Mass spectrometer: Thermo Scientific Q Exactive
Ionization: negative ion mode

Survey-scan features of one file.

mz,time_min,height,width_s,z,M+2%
133.063,7.49,3.6e5,4,-,-
359.045,7.49,9.4e4,12,-,-
147.043,7.49,6.8e4,8,-,-
100.040,7.49,4.2e4,8,-,-
209.041,7.49,3.5e4,9,-,-
228.049,7.50,3.0e5,15,-,-
497.093,7.50,8.6e4,12,-,-
475.111,7.51,5.6e4,10,-,-
250.031,7.52,2.8e5,22,-,-
125.946,7.52,6.1e4,6,-,-
519.075,7.52,5.8e4,11,-,-
83.001,7.53,5.3e4,11,-,-
169.031,7.53,3.5e4,15,-,-
304.115,7.53,3.5e4,14,-,-
144.030,7.54,4.4e4,15,-,-
281.249,7.54,4.0e4,132,-,-
247.119,7.55,3.6e4,106,-,-
403.555,7.55,3.5e4,5,-,-
305.905,7.58,8.0e4,9,-,-
344.032,7.58,3.6e4,17,-,-
321.087,7.59,1.4e5,21,-,-
288.066,7.59,4.0e4,12,-,-
306.250,7.60,9.1e4,6,-,-
173.057,7.60,6.0e4,11,-,-
413.170,7.60,4.5e4,21,-,-
114.965,7.60,4.3e4,11,-,-
272.089,7.61,2.1e5,14,1,-
279.035,7.61,1.3e5,11,-,-
307.074,7.61,8.4e4,9,-,-
304.061,7.61,7.9e4,17,-,-
90.028,7.61,6.2e4,40,-,-
372.022,7.61,4.8e4,21,-,-
657.124,7.61,4.4e4,12,-,-
275.022,7.61,3.7e4,10,-,-
83.050,7.61,3.7e4,6,-,-
679.106,7.61,3.5e4,14,-,-
635.142,7.62,5.1e4,11,-,-
350.040,7.63,1.9e5,18,1,-
410.061,7.63,9.0e4,15,-,-
307.076,7.63,7.0e4,8,-,-
613.160,7.63,4.6e4,8,-,-
235.991,7.63,4.2e4,9,-,-
353.149,7.63,3.7e4,22,-,-
158.014,7.63,3.4e4,15,-,-
71.014,7.64,3.9e5,15,-,-
72.993,7.64,2.1e5,15,-,-
159.011,7.64,1.4e5,14,-,-
236.988,7.64,1.2e5,11,-,-
95.952,7.64,1.1e5,24,-,-
432.043,7.64,5.6e4,20,-,-
404.044,7.64,3.7e4,23,-,-
125.950,7.65,4.8e4,18,-,-
330.054,7.66,3.7e4,14,-,-
79.957,7.67,1.4e5,34,-,-
217.992,7.67,6.6e4,15,-,-
305.908,7.67,5.4e4,4,-,-
122.025,7.68,8.6e4,5,-,-
140.963,7.71,2.8e5,8,-,-
100.004,7.71,8.2e4,72,-,-
111.947,7.71,5.5e4,33,-,-
122.033,7.72,1.9e5,134,-,-
123.989,7.74,5.4e4,109,-,-
312.172,7.75,3.7e4,94,-,-
123.858,7.77,8.1e4,7,-,-
247.971,7.77,5.0e4,23,-,-
88.040,7.78,1.1e5,33,-,-
125.855,7.78,5.8e4,5,-,-
125.946,7.78,4.7e4,4,-,-
122.025,7.80,8.8e4,5,-,-
140.963,7.82,3.3e5,5,-,-
141.070,7.87,3.6e5,7,-,-
122.025,7.88,8.0e4,33,-,-
132.966,7.90,1.6e5,5,-,-
83.050,7.91,3.6e4,9,-,-
141.070,7.93,3.5e5,4,-,-
140.963,7.94,3.5e5,5,-,-
182.044,7.96,4.4e4,13,-,-
112.041,7.97,1.1e5,37,-,-
142.051,7.97,4.3e4,35,-,-
141.071,7.98,3.4e5,3,-,-
143.991,8.03,1.4e5,87,-,-
394.135,8.03,4.3e4,9,-,-
148.906,8.05,3.6e5,79,-,-
140.963,8.07,3.4e5,2,-,-
125.854,8.09,7.9e4,16,-,-
83.001,8.09,5.3e4,15,-,-
140.964,8.10,3.5e5,5,-,-
157.872,8.11,1.4e5,60,-,-
286.974,8.11,5.9e4,37,-,-
217.108,8.11,3.5e4,11,-,-
141.070,8.12,2.8e5,4,-,-
228.932,8.13,5.5e4,34,-,-
270.942,8.15,5.6e4,32,-,-
140.963,8.16,3.6e5,4,-,-
246.981,8.16,1.4e5,42,-,-
302.534,8.16,8.6e4,9,2,-
219.562,8.16,6.7e4,5,-,-
101.981,8.16,3.6e4,41,-,-
141.070,8.17,3.9e5,6,-,-
606.074,8.17,1.9e5,9,1,-
125.945,8.17,8.6e4,8,-,-
328.984,8.17,4.1e4,38,-,-
182.922,8.17,3.6e4,11,-,-
169.850,8.18,1.1e5,72,-,-
123.947,8.18,1.1e5,7,-,-
162.960,8.18,7.0e4,35,-,-
156.998,8.18,6.3e4,115,-,-
159.869,8.18,5.7e4,51,-,-
242.176,8.19,7.5e4,117,-,-
383.052,8.19,7.1e4,8,-,-
289.129,8.19,3.9e4,73,-,-
382.550,8.20,3.2e5,7,-,-
204.971,8.20,1.3e5,42,-,-
217.108,8.20,3.9e4,4,-,-
140.963,8.21,3.1e5,2,-,-
123.946,8.21,1.1e5,2,-,-
123.858,8.21,1.0e5,8,-,-
176.984,8.21,3.6e4,46,-,-
83.049,8.22,5.8e4,38,-,-
171.848,8.22,4.0e4,70,-,-
125.946,8.24,8.1e4,8,-,-
243.027,8.27,6.8e4,11,-,-
125.855,8.28,9.1e4,13,-,-
413.124,8.28,8.9e4,5,-,-
83.001,8.28,6.1e4,21,-,-
206.058,8.29,9.3e4,4,-,-
277.129,8.29,7.7e4,126,-,-
403.556,8.30,7.8e4,4,2,-
212.835,8.31,2.9e5,61,-,-
304.115,8.31,1.3e5,7,-,-
141.072,8.31,9.5e4,2,-,-
223.798,8.32,3.3e5,46,-,-
221.800,8.32,2.9e5,52,-,-
214.833,8.32,2.5e5,61,-,-
225.796,8.32,1.8e5,40,-,-
123.858,8.33,1.2e5,10,-,-
227.794,8.33,4.3e4,36,-,-
155.874,8.34,3.8e5,58,-,-
335.065,8.34,1.1e5,10,-,-
156.912,8.34,3.6e4,53,-,-
141.070,8.36,3.2e5,7,-,-
245.845,8.36,8.3e4,43,-,-
245.103,8.36,6.0e4,164,-,-
182.922,8.36,5.4e4,20,-,-
247.843,8.37,8.5e4,47,-,-
216.830,8.37,7.5e4,55,-,-
202.029,8.37,4.0e4,56,-,-
228.799,8.37,3.7e4,44,-,-
134.866,8.38,2.7e5,66,-,-
282.948,8.38,9.3e4,13,-,-
123.947,8.39,1.2e5,2,-,-
125.945,8.39,8.9e4,3,-,-
83.049,8.39,5.4e4,5,-,-
178.815,8.39,4.7e4,25,-,-
124.984,8.39,4.1e4,81,-,-
136.863,8.40,2.6e5,60,-,-
224.803,8.40,2.5e5,61,-,-
200.945,8.40,2.5e5,10,-,-
178.963,8.40,2.0e5,7,-,-
216.909,8.40,1.6e5,5,-,-
118.942,8.40,1.1e5,7,-,-
98.964,8.40,8.6e4,5,-,-
260.873,8.40,8.0e4,6,-,-
238.891,8.40,6.7e4,6,-,-
93.035,8.40,6.0e4,198,-,-
191.092,8.40,3.5e4,54,-,-
141.070,8.41,3.9e5,3,1,-
194.927,8.41,9.0e4,5,-,-
97.959,8.41,7.5e4,7,-,-
176.817,8.41,4.0e4,20,-,-
140.963,8.42,3.7e5,2,-,-
181.938,8.42,4.4e4,7,-,-
159.887,8.42,4.2e4,23,-,-
226.801,8.43,1.2e5,46,-,-
236.879,8.43,9.2e4,49,-,-
136.862,8.43,8.2e4,55,-,-
105.038,8.43,4.0e4,157,-,-
240.938,8.43,3.7e4,11,-,-
270.003,8.44,1.7e5,54,-,-
217.836,8.45,1.5e5,72,-,-
150.921,8.45,1.1e5,64,-,-
157.871,8.45,8.0e4,51,-,-
202.026,8.45,7.5e4,54,-,-
189.052,8.45,6.3e4,7,-,-
156.999,8.45,5.7e4,13,-,-
138.860,8.45,5.1e4,48,-,-
613.140,8.45,4.6e4,5,-,-
141.071,8.46,2.6e5,3,-,-
192.988,8.46,4.4e4,10,-,-
140.963,8.47,3.9e5,6,-,-
179.038,8.47,2.2e5,11,-,-
141.070,8.48,3.5e5,4,-,-
184.098,8.49,4.9e4,127,-,-
215.838,8.50,3.3e5,85,-,-
154.062,8.50,2.9e5,70,-,-
123.946,8.52,1.1e5,9,-,-
141.070,8.53,3.6e5,4,-,-
125.945,8.53,8.5e4,14,-,-
238.877,8.53,7.6e4,54,-,-
182.922,8.55,4.2e4,13,-,-
